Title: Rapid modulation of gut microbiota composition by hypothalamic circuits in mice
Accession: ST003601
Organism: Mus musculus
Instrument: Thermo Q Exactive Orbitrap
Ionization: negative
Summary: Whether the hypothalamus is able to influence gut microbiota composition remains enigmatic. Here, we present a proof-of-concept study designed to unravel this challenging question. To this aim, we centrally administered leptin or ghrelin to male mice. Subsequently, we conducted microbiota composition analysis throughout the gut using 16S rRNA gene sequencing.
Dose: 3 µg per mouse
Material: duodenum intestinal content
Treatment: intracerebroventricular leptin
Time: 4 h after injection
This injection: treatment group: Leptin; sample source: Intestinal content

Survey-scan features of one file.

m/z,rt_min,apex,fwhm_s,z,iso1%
163.0412,24.55,4.9e4,87,-,-
178.9214,24.55,3.5e4,32,-,-
327.0944,24.55,2.3e4,29,-,-
211.9142,24.60,1.3e5,148,-,-
313.0984,24.60,6.4e4,42,-,-
185.0939,24.60,2.9e4,32,-,-
91.0284,24.66,3.2e5,26,-,-
148.0450,24.66,6.8e4,84,-,-
142.9974,24.66,4.2e4,58,-,-
197.0675,24.66,4.0e4,71,-,-
98.0258,24.66,3.8e4,29,-,-
132.0679,24.66,3.3e4,42,-,-
74.0249,24.66,2.9e4,26,-,-
181.0377,24.71,6.2e4,96,-,-
299.9310,24.71,4.8e4,42,-,-
185.0575,24.71,4.2e4,58,-,-
401.2916,24.71,3.8e4,23,-,-
127.0526,24.71,3.1e4,19,-,-
90.9806,24.76,3.4e5,29,-,-
304.2360,24.76,2.7e4,26,-,-
209.9496,24.87,1.4e5,158,-,-
82.9466,24.87,3.9e4,42,-,-
154.9294,24.87,3.3e4,36,-,-
134.0010,24.87,3.2e4,29,-,-
327.2331,24.92,5.3e4,122,-,-
68.9958,24.98,4.1e5,39,-,-
91.0285,24.98,3.2e5,19,-,-
61.9864,24.98,6.5e4,74,-,-
313.2386,24.98,6.1e4,61,-,-
188.9338,24.98,4.7e4,193,-,-
400.2789,24.98,3.4e4,74,-,-
219.0149,24.98,3.3e4,71,-,-
94.9726,25.03,8.5e4,608,-,-
282.9407,25.03,3.5e4,35,-,-
291.8988,25.03,2.5e4,36,-,-
91.0274,25.09,4.6e5,45,-,-
197.8086,25.09,1.8e5,19,-,-
91.0138,25.09,1.5e5,67,-,-
195.8116,25.09,1.3e5,26,-,-
199.8056,25.09,8.0e4,55,-,-
